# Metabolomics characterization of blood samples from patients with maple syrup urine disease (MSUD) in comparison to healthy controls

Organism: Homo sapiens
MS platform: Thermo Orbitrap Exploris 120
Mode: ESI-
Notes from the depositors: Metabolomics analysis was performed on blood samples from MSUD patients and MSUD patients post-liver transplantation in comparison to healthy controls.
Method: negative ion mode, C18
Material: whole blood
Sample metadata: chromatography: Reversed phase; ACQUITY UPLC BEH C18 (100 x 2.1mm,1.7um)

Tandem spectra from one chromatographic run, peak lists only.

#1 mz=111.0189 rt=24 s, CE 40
57.9418 20
95.8663 17
111.0191 100

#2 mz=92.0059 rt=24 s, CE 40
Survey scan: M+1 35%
79.4619 100

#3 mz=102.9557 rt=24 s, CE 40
74.9926 100
92.3804 24

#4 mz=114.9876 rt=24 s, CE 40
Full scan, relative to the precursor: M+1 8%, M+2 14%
86.9923 3
97.9300 4
99.9031 3
99.9247 100
102.9875 14

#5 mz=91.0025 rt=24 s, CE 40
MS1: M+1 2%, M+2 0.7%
91.0278 100

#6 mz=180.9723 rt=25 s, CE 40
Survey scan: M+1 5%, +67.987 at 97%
92.9184 7
112.9845 100
113.9885 3
136.8718 9
136.9093 4
138.8679 4

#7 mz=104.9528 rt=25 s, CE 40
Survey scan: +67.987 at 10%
65.1616 99
76.9581 91
87.9247 100

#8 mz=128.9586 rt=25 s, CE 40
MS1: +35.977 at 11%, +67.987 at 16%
61.9874 45
80.0491 6
80.0612 8
86.9924 12
102.9874 100

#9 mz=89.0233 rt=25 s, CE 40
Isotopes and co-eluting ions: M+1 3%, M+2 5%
71.0127 2
84.0407 1
87.0077 2
89.0233 100

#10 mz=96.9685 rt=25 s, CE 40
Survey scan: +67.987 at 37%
78.9580 100
96.9688 18

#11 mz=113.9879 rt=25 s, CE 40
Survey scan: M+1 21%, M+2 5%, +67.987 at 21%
55.9000 19
86.9933 22
97.9299 20
99.9249 62
102.9871 100

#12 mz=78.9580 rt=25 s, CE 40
78.9579 100

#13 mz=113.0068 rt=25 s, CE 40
84.9892 100
86.9931 26
102.9874 37

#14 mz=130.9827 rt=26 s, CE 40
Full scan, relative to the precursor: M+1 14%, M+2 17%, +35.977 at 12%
86.9919 27
93.9053 22
96.9685 25
102.9877 100

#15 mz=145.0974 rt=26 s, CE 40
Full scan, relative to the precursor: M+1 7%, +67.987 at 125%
57.0227 2
67.0446 3
78.9577 8
111.9437 2
145.0971 100

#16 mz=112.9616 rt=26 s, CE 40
78.6186 17
82.8328 17
84.1530 16
84.9892 100
85.4206 20

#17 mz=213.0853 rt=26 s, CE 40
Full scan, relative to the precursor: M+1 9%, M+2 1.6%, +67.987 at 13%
78.9578 9
92.9268 8
94.9236 3
96.9683 2
140.0102 3
145.0973 100
145.1346 2
146.0999 6
154.0616 3
154.9150 2

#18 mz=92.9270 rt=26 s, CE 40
92.9269 100
93.0449 3

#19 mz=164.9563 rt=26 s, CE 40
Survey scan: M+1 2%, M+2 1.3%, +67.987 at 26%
78.9580 37
96.9455 1
96.9686 100
120.9536 1

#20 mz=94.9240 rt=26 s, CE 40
78.9580 100
94.9240 4

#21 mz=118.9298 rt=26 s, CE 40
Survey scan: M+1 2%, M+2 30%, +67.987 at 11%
61.9875 100
72.2468 45
76.9570 36
77.2794 35
85.6223 33

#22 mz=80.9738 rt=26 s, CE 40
50.9899 95
52.0126 87
59.8903 100

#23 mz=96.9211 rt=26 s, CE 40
78.9579 100
96.9215 1

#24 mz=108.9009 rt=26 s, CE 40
78.9576 15
108.9008 100

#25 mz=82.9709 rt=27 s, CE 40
73.5701 100
80.8318 88

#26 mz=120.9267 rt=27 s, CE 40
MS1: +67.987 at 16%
69.2110 100

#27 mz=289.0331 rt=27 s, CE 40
78.9579 43
92.9269 33
94.9240 72
96.9212 13
96.9685 100
138.9794 4
154.9274 8
199.0001 11
220.8722 4
289.0330 20

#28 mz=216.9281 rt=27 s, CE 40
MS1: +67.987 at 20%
78.9579 71
92.9269 35
96.9218 6
96.9685 100
120.9539 4
148.9481 5
150.9464 2
168.0423 25
198.9176 15
216.9277 3

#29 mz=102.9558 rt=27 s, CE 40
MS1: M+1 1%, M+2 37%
72.0080 62
74.0236 100
74.9611 4
75.0268 2
102.9550 1

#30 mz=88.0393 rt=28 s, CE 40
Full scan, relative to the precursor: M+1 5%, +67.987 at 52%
56.9849 3
70.0935 3
71.0127 6
88.0392 100

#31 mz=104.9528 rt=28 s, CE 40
74.0238 100
75.0273 73
76.2845 33

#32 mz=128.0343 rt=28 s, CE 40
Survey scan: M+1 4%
57.1532 2
67.9340 2
74.5776 2
82.0284 3
128.0343 100

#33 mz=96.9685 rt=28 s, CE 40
78.9579 100
96.9688 21

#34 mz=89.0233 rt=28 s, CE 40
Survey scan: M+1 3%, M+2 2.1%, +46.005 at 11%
53.9313 2
64.8867 2
71.0120 3
89.0233 100

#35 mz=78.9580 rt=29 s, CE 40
78.9579 100
78.9788 1

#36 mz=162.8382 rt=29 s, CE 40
74.0232 1
75.0075 1
78.9580 3
80.0689 1
94.9232 1
96.9687 7
100.0408 1
104.0343 4
162.8382 100

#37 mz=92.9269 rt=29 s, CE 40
92.9269 100
92.9490 1
92.9547 1
93.0446 1

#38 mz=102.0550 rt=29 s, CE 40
51.0149 2
72.0080 35
74.0237 55
102.0550 100

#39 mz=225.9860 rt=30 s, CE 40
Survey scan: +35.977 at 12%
78.9577 12
92.9270 15
94.9240 13
100.0396 13
140.0314 3
154.0115 3
168.0260 100
169.0301 4
215.1927 2
225.9856 21

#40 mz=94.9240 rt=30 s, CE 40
78.9579 100
94.9240 7

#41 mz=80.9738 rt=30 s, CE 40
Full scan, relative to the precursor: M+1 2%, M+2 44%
68.4199 100

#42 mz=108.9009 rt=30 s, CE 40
61.7051 7
71.3616 8
78.9579 60
89.2461 7
108.9009 100

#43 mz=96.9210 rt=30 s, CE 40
78.9580 100
96.9217 1

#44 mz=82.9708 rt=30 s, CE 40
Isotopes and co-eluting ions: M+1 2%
51.4443 100
52.3115 99
52.8816 95
53.4944 100
54.1841 93
54.3144 85
57.0995 93
72.1532 97
75.4583 85
80.1395 86

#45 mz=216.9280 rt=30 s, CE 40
78.9579 72
88.0394 9
92.9272 3
96.9218 4
96.9687 100
131.0447 4
168.0423 25
181.0717 3
198.9175 17
199.0719 4

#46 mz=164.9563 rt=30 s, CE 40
78.9580 36
79.9567 1
92.9269 13
96.9686 100
105.0181 3
131.0457 3
134.8753 2
147.0457 2

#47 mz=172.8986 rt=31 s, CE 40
78.9577 3
88.0389 1
96.9684 7
131.0442 2
131.0815 100
132.0850 3
145.0601 1

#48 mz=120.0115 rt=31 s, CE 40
61.9876 100
94.0293 25
104.3245 17

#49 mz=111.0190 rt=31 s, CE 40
78.9578 35
111.0189 100

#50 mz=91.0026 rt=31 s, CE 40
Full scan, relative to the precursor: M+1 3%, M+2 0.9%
65.0135 100

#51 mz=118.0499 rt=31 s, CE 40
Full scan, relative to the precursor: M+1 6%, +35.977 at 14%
61.9874 19
72.0080 52
74.0236 100
100.9242 8
118.0498 31

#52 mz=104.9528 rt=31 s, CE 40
59.0128 50
72.9920 100
75.0078 71

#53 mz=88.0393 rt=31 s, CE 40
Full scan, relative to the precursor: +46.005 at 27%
53.2540 4
71.0123 12
88.0393 100

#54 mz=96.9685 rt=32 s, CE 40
78.9579 100
96.9689 21

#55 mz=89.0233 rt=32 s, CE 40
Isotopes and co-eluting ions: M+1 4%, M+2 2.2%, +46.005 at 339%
71.0125 3
87.0076 2
89.0233 100

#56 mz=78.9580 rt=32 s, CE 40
78.9365 1
78.9580 100
78.9800 1

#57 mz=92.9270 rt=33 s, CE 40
92.0234 1
92.9270 100
92.9481 2
93.0451 1

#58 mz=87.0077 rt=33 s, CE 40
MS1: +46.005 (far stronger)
71.0123 54
80.1371 13
87.0077 100

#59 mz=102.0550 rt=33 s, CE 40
68.4656 5
72.0079 56
74.0236 100
80.1341 6
92.4618 5
102.0550 80

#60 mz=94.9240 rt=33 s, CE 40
78.9580 100
94.9240 6
